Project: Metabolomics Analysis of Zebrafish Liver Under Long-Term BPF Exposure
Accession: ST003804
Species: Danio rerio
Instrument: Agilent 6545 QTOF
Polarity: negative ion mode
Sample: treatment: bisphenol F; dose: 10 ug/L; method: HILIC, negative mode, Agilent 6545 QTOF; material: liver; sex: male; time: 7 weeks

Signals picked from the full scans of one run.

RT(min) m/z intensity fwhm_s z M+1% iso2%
5.29 154.9 7.0e2 23 - - -
5.32 280.1 3.9e3 8 1 10 -
5.32 354.0 7.2e2 7 - - -
5.34 180.1 3.5e3 8 - - -
5.34 309.0 1.1e3 8 - - -
5.34 145.0 5.7e2 17 - - -
5.37 135.0 2.2e4 9 1 4 -
5.37 101.0 1.1e3 10 - - -
5.37 327.1 1.1e3 9 - - -
5.37 222.1 8.7e2 7 - - -
5.42 181.1 1.3e3 9 - - -
5.42 303.1 7.1e2 6 - - -
5.45 167.0 1.8e4 8 1 9 -
5.45 335.1 6.2e3 7 1 12 -
5.45 168.0 8.3e2 9 - - -
5.45 185.0 5.6e2 7 - - -
5.52 174.0 1.3e3 11 - - -
5.52 102.1 1.1e3 9 - - -
5.52 407.1 6.3e2 5 - - -
5.52 371.1 5.1e2 5 - - -
5.54 395.1 2.8e3 10 1 18 -
5.54 403.0 1.1e3 10 - - -
5.55 415.1 1.9e3 7 1 21 -
5.55 113.0 1.1e3 7 - - -
5.55 274.1 7.1e2 7 - - -
5.57 99.0 2.1e3 13 - - -
5.57 414.1 6.2e2 5 - - -
5.59 203.1 1.9e5 9 1 6 1
5.59 154.0 1.3e3 14 - - -
5.60 391.1 5.0e3 7 1 14 -
5.60 383.1 3.7e3 7 1 15 -
5.60 171.0 1.3e3 10 - - -
5.60 390.1 1.1e3 8 - - -
5.60 348.1 5.3e2 7 - - -
5.60 394.1 5.0e2 5 - - -
5.62 83.0 7.2e2 61 - - -
5.62 487.1 6.3e2 7 - - -
5.62 210.0 5.8e2 8 - - -
5.64 85.0 5.7e2 9 - - -
5.65 174.0 8.9e2 7 - - -
5.67 367.1 9.3e3 12 1 12 -
5.67 215.0 4.5e3 22 - - -
5.67 101.0 3.4e3 7 - - -
5.67 366.1 1.9e3 12 - - -
5.67 283.0 1.2e3 22 - - -
5.67 463.1 1.0e3 19 - - -
5.67 242.1 6.5e2 25 - - -
5.67 225.1 6.4e2 22 - - -
5.67 455.1 5.1e2 6 - - -
5.69 131.0 1.3e3 23 - - -
5.70 245.0 1.2e4 8 1 5 -
5.70 217.0 1.6e3 22 - - -
5.70 173.1 7.5e2 7 - - -
5.72 104.0 3.8e3 39 - - -
5.72 116.9 1.1e3 22 - - -
5.72 353.2 5.0e2 6 - - -
5.74 181.0 5.7e2 11 - - -
5.75 784.2 1.4e3 9 1 32 -
5.75 361.0 1.3e3 21 - - -
5.75 209.0 8.2e2 32 - - -
5.75 344.1 8.1e2 9 - - -
5.75 85.0 6.5e2 6 - - -
5.75 164.0 5.6e2 7 - - -
5.79 175.0 4.9e3 3 - - -
5.80 195.1 9.3e3 9 1 6 -
5.82 191.0 2.4e3 60 - - -
5.84 147.0 1.4e3 58 - - -
5.84 283.3 6.4e2 140 - - -
5.85 189.0 6.3e2 8 - - -
5.87 107.0 5.0e2 19 - - -
5.88 359.1 6.6e3 20 1 15 -
5.88 161.0 3.8e3 22 1 10 -
5.88 101.0 3.3e3 19 - - -
5.88 165.0 2.8e3 9 - - -
5.90 179.1 2.4e4 22 1 5 1
5.90 89.0 1.6e4 24 1 4 -
5.90 119.0 7.1e3 25 1 5 -
5.90 113.0 4.2e3 24 - - -
5.90 71.0 3.7e3 24 - - -
5.90 143.0 2.3e3 23 - - -
5.90 204.1 1.0e3 7 - - -
5.90 149.0 8.7e2 23 - - -
5.92 547.2 4.2e3 7 1 17 -
5.92 128.0 2.2e3 7 - - -
5.92 160.1 2.1e3 7 - - -
5.92 546.2 8.5e2 7 - - -
5.92 172.0 7.9e2 8 - - -
5.92 85.0 7.7e2 9 - - -
5.93 298.1 9.5e3 4 1 11 -
5.93 191.1 7.8e2 7 - - -
5.93 199.0 5.2e2 5 - - -
5.93 308.1 5.1e2 8 - - -
5.95 118.1 1.3e4 6 - - -
5.95 174.0 2.9e3 15 - - -
5.95 383.1 8.3e2 7 - - -
5.97 304.1 3.4e3 5 - - -
5.97 146.0 8.2e2 10 - - -
5.98 87.0 2.3e3 11 - - -
5.98 363.1 2.1e3 6 - - -
5.98 115.0 2.1e3 7 - - -
6.00 175.0 1.5e5 7 1 4 1
6.00 351.1 7.3e3 5 1 10 -
6.05 88.0 1.1e4 8 1 3 -
6.05 300.0 5.4e3 9 1 7 -
6.05 130.1 4.8e3 8 - - -
6.07 126.0 1.2e4 5 - - -
6.10 499.1 3.0e3 8 - - -
6.10 624.1 1.3e3 7 - - -
6.10 874.1 5.9e2 14 - - -
6.12 124.0 4.6e5 10 1 2 3
6.12 249.0 4.1e4 8 1 5 6
6.12 80.0 1.1e4 10 1 5 5
6.12 168.0 9.9e2 10 - - -
6.12 749.1 8.1e2 13 - - -
6.12 374.0 6.5e2 6 - - -
6.12 501.0 5.8e2 5 - - -
6.17 381.1 1.1e3 8 - - -
6.18 318.1 3.4e3 8 1 11 -
6.18 171.0 2.5e3 8 - - -
6.23 195.0 2.4e3 6 1 18 -
6.30 279.1 1.6e3 9 - - -
6.32 403.6 1.4e3 8 - - -
6.32 255.2 7.5e2 584 - - -
6.32 271.0 5.4e2 6 - - -
6.33 808.1 2.2e3 8 1 29 -
6.33 298.0 1.6e3 7 - - -
6.35 195.1 4.3e3 10 1 7 -
6.35 173.0 1.3e3 7 - - -
6.35 83.0 5.4e2 30 - - -
6.37 116.9 6.6e2 9 - - -
6.38 154.1 1.0e4 15 1 6 -
6.38 270.1 6.2e2 6 - - -
6.42 365.1 1.1e3 10 - - -
6.42 319.0 8.8e2 13 - - -
6.42 231.1 5.2e2 7 - - -
6.43 145.1 5.4e4 8 1 4 -
6.43 291.1 2.9e3 7 1 10 -
6.43 127.1 1.5e3 8 - - -
6.45 313.1 1.2e3 8 - - -
6.45 128.0 5.8e2 8 - - -
6.47 300.1 1.0e3 10 - - -
6.50 205.0 1.0e3 10 - - -
6.50 277.1 6.1e2 5 - - -
6.51 337.1 2.1e3 11 - - -
6.51 113.0 8.5e2 8 - - -
6.53 131.0 9.2e3 5 - - -
6.53 129.0 1.1e3 13 - - -
6.53 114.0 5.5e2 7 - - -
6.55 191.0 2.2e3 16 - - -
6.56 487.2 2.7e3 7 - - -
6.58 131.0 1.4e4 8 1 6 -
6.58 473.2 2.9e3 6 1 17 -
6.58 87.0 1.7e3 8 - - -
6.58 496.2 1.2e3 7 - - -
6.58 286.1 1.1e3 9 - - -
6.58 404.1 5.5e2 6 - - -
6.60 147.0 1.6e3 28 - - -
6.60 143.0 5.6e2 24 - - -
6.61 161.0 7.0e3 10 1 7 -
6.61 664.1 3.7e3 9 1 28 -
6.61 341.1 2.8e3 23 1 14 -
6.61 533.1 9.6e2 8 - - -
6.61 683.2 7.7e2 7 - - -
6.63 209.0 9.8e2 12 - - -
6.63 446.2 8.8e2 6 - - -
6.63 551.1 6.5e2 8 - - -
6.65 104.0 1.3e3 8 - - -
6.65 89.0 6.7e2 25 - - -
6.65 517.2 5.9e2 6 - - -
6.66 453.1 2.1e3 7 - - -
6.66 688.2 1.4e3 6 1 25 -
6.66 175.0 6.4e2 8 - - -
6.66 173.0 6.2e2 12 - - -
6.68 346.1 8.3e3 8 1 11 -
6.68 189.0 5.8e2 5 - - -
6.68 236.0 5.7e2 6 - - -
6.70 111.0 4.6e3 8 - - -
6.70 79.0 2.9e3 8 - - -
6.70 418.1 8.8e2 6 - - -
6.70 653.1 7.9e2 7 - - -
6.73 306.1 6.1e4 8 1 8 3
6.73 613.2 1.2e3 7 - - -
6.80 146.0 4.9e4 9 1 4 1
6.80 102.1 2.2e3 9 - - -
6.80 293.1 6.1e2 9 - - -
6.81 128.0 1.1e3 10 - - -
6.83 488.2 8.4e3 10 1 17 5
6.83 662.1 4.4e3 9 1 23 -
6.85 179.1 1.7e3 24 - - -
6.85 540.1 1.2e3 9 - - -
6.85 221.1 9.1e2 23 - - -
6.86 131.1 1.1e3 9 - - -
6.86 225.1 6.0e2 9 - - -
6.88 174.1 2.6e3 5 - - -
6.88 214.1 1.3e3 8 - - -
6.88 516.2 5.7e2 8 - - -
6.91 281.0 6.9e2 6 - - -
6.93 474.1 4.9e3 6 1 17 -
6.95 174.0 8.2e3 7 1 8 -
6.98 265.1 8.1e2 7 - - -
6.98 115.0 6.2e2 21 - - -
7.00 160.1 5.9e2 7 - - -
7.01 132.0 4.3e4 12 1 4 1
7.01 88.0 2.3e3 12 - - -
7.05 97.0 2.9e3 9 - - -
7.05 244.1 2.7e3 8 - - -
7.05 103.0 8.0e2 11 - - -
7.06 182.1 8.5e2 8 - - -
7.08 166.0 1.1e3 9 - - -
7.08 162.0 1.1e3 8 - - -
7.08 168.0 5.3e2 9 - - -
7.10 154.1 9.0e2 9 - - -
7.11 117.0 3.7e3 8 - - -
7.13 209.0 1.2e3 7 - - -
7.13 173.0 5.1e2 25 - - -
7.14 304.0 1.1e3 5 - - -
7.14 194.9 8.8e2 13 - - -
7.14 134.0 6.0e2 9 - - -
7.16 171.0 1.2e4 7 - - -
7.16 343.0 1.9e3 6 - - -
7.16 79.0 7.9e2 13 - - -
7.16 327.0 7.3e2 6 - - -
7.16 193.0 5.5e2 9 - - -
7.19 495.0 1.4e3 5 - - -
7.21 323.0 3.9e3 8 1 11 -
7.21 675.2 5.8e2 4 - - -
7.23 558.1 5.3e3 8 1 14 -
7.23 147.0 3.2e3 10 - - -
7.26 101.0 1.7e3 9 - - -
7.28 145.0 6.9e3 8 - - -
7.28 649.2 5.8e2 5 - - -
7.33 487.1 7.1e2 8 - - -
7.36 606.1 1.6e4 7 1 14 4
7.39 210.0 1.6e3 7 - - -
7.43 347.0 1.2e4 8 1 11 -
7.44 426.0 4.5e3 9 1 11 -
7.44 341.1 3.9e3 19 1 12 -
7.44 161.0 2.6e3 19 - - -
7.44 443.1 7.9e2 18 - - -
7.44 425.1 7.7e2 19 - - -
7.44 851.2 5.6e2 8 - - -
7.46 503.2 8.1e3 18 1 17 5
7.46 229.0 8.6e2 15 - - -
7.46 383.1 5.5e2 18 - - -
7.48 613.1 5.3e2 6 - - -
7.49 399.0 8.2e2 6 - - -
7.53 601.1 7.6e2 8 - - -
7.56 140.0 1.2e3 10 - - -
7.58 79.0 2.3e3 16 - - -
7.59 97.0 7.8e3 16 - - -
7.59 194.9 1.1e3 12 - - -
7.59 292.9 7.0e2 10 - - -
7.61 115.0 6.4e3 13 1 6 -
7.61 71.0 9.8e2 14 - - -
7.63 133.0 1.4e5 12 1 3 2
7.63 231.0 1.3e3 10 - - -
7.64 153.0 1.8e3 9 - - -
7.64 89.0 1.1e3 15 - - -
7.68 207.0 2.2e3 10 - - -
7.69 357.0 9.8e2 9 - - -
7.73 259.0 2.8e3 14 - - -
7.82 289.0 2.9e3 8 - - -
7.82 91.0 1.7e3 10 - - -
7.82 325.1 8.4e2 21 - - -
7.84 84.0 5.1e3 512 - - -
7.86 221.1 1.1e3 8 - - -
7.87 565.0 1.5e4 8 1 12 3
7.92 665.2 4.7e3 17 1 29 7
7.99 169.0 6.8e3 9 - - -
7.99 362.1 7.7e2 7 - - -
7.99 403.0 7.1e2 11 - - -
8.01 163.0 1.8e3 28 - - -
8.04 185.0 2.7e3 8 - - -
8.04 149.0 8.1e2 12 - - -
8.06 506.0 6.5e3 14 1 10 -
8.06 263.0 6.7e2 7 - - -
8.07 528.0 5.0e2 15 - - -
8.11 519.1 8.1e2 5 - - -
8.12 259.0 6.0e3 9 1 8 -
8.14 357.0 6.0e3 7 1 6 7
8.17 139.0 1.1e3 9 - - -
8.19 173.0 1.0e3 5 - - -
8.22 270.9 1.4e3 12 - - -
8.24 91.0 1.7e3 18 - - -
8.24 173.0 1.1e3 5 - - -
8.24 283.0 1.1e3 15 - - -
8.24 252.9 9.4e2 16 - - -
8.27 196.9 1.5e3 5 - - -
8.27 80.0 7.9e2 14 - - -
8.29 97.0 3.7e4 13 - - -
8.29 194.9 1.7e4 7 - - -
8.29 174.9 2.3e3 14 - - -
8.29 99.0 1.3e3 14 - - -
8.32 264.9 5.8e3 6 - - -
8.32 744.1 9.7e2 9 - - -
8.32 176.9 7.2e2 6 - - -
8.34 167.0 6.1e3 8 - - -
8.34 371.5 1.2e3 9 - - -
8.36 79.0 2.1e3 9 - - -
8.37 89.0 2.3e3 14 - - -
8.37 245.0 1.4e3 6 - - -
8.39 83.0 5.1e2 43 - - -
8.41 91.0 1.7e3 8 - - -
8.41 194.9 1.2e3 17 - - -
8.42 116.9 8.8e2 17 - - -
8.45 173.0 2.7e3 11 - - -
8.47 154.9 5.0e2 12 - - -
8.49 189.0 9.9e2 9 - - -
8.52 91.0 1.6e3 4 - - -
8.59 91.0 1.6e3 4 - - -
8.59 483.0 7.6e2 12 - - -
8.65 91.0 1.6e3 28 - - -
8.67 611.1 8.6e2 9 - - -
8.67 305.1 4.9e2 9 - - -
8.70 145.0 9.4e2 13 - - -
8.72 101.0 4.5e3 12 - - -
8.79 182.9 1.3e3 4 - - -
8.85 117.0 3.7e4 9 1 1 6
8.85 161.0 1.2e4 10 1 3 7
8.85 73.0 1.2e4 10 - - -
8.85 198.9 4.7e3 8 - - -
8.85 154.9 3.0e3 8 - - -
8.85 236.9 2.1e3 8 - - -
8.85 200.9 8.4e2 7 - - -
8.85 298.9 7.6e2 6 - - -
8.85 336.8 6.1e2 6 - - -
8.87 220.9 1.5e3 11 - - -
8.87 75.0 7.7e2 10 - - -
8.87 238.9 5.6e2 7 - - -
8.87 156.9 5.0e2 6 - - -
8.90 138.9 3.4e3 13 - - -
8.92 182.9 3.0e3 12 - - -
8.95 204.9 1.3e3 9 - - -
8.97 101.0 1.4e4 13 - - -
8.97 145.0 2.4e3 13 - - -
8.99 123.0 2.8e3 9 - - -
8.99 167.0 2.0e3 8 - - -
9.00 188.9 6.8e2 8 - - -
9.04 579.0 1.6e3 9 1 21 -
9.17 145.1 1.3e3 11 - - -
9.25 173.1 1.5e3 11 - - -
9.28 194.9 6.4e2 118 - - -
9.42 339.9 7.4e2 313 - - -
9.42 133.0 5.7e2 199 - - -
9.43 320.1 1.6e3 9 - - -
9.45 302.1 6.2e2 8 - - -
9.65 104.0 1.5e3 234 - - -
9.88 337.9 1.7e3 360 - - -
10.08 97.0 5.7e2 79 - - -
10.10 95.0 1.1e4 245 - - -
10.16 232.9 6.3e2 136 - - -
10.34 154.9 7.9e2 150 - - -
10.46 560.9 6.9e2 193 - - -
10.58 107.9 5.1e2 217 - - -
10.71 96.0 5.9e2 219 - - -
10.79 173.0 3.9e3 170 - - -
11.12 77.0 7.2e2 196 - - -
11.47 97.0 5.0e2 14 - - -
11.56 105.9 8.1e2 295 - - -
13.79 97.0 1.0e3 91 - - -
13.86 191.0 1.3e3 116 - - -
13.99 156.9 7.6e2 178 - - -
14.09 175.0 5.0e3 194 - - -
15.98 154.9 5.4e2 8 - - -
16.02 337.9 3.7e3 5 - - -
16.02 173.0 2.6e3 8 - - -
16.02 339.9 1.2e3 6 - - -
16.03 249.0 6.3e4 5 - - -
16.08 119.0 3.8e4 7 - - -
16.08 966.0 6.3e3 10 - - -
16.35 119.0 1.7e4 26 - - -
16.80 119.0 1.4e4 4 - - -
17.28 119.0 1.3e4 8 - - -
17.48 119.0 1.2e4 13 - - -
17.75 119.0 1.3e4 14 - - -
17.97 119.0 1.3e4 18 - - -
18.27 119.0 1.2e4 7 - - -
18.35 119.0 1.3e4 7 - - -
18.68 119.0 1.2e4 5 - - -
19.14 119.0 1.3e4 15 - - -
19.30 119.0 1.2e4 5 - - -
19.44 119.0 1.3e4 8 - - -
19.50 119.0 1.3e4 8 - - -
19.90 119.0 1.3e4 11 - - -
20.07 119.0 1.2e4 12 - - -
20.24 119.0 1.3e4 18 - - -
20.47 119.0 1.2e4 4 - - -
20.79 119.0 1.3e4 20 - - -
20.87 119.0 1.2e4 14 - - -
21.09 119.0 1.3e4 6 - - -
21.22 119.0 1.2e4 5 - - -
21.40 119.0 1.3e4 18 - - -
21.69 119.0 1.2e4 14 - - -
21.90 119.0 1.2e4 29 - - -
22.59 119.0 1.2e4 21 - - -
22.97 119.0 1.2e4 28 - - -
23.22 119.0 1.2e4 12 - - -
23.54 119.0 1.2e4 20 - - -
23.77 119.0 1.2e4 14 - - -
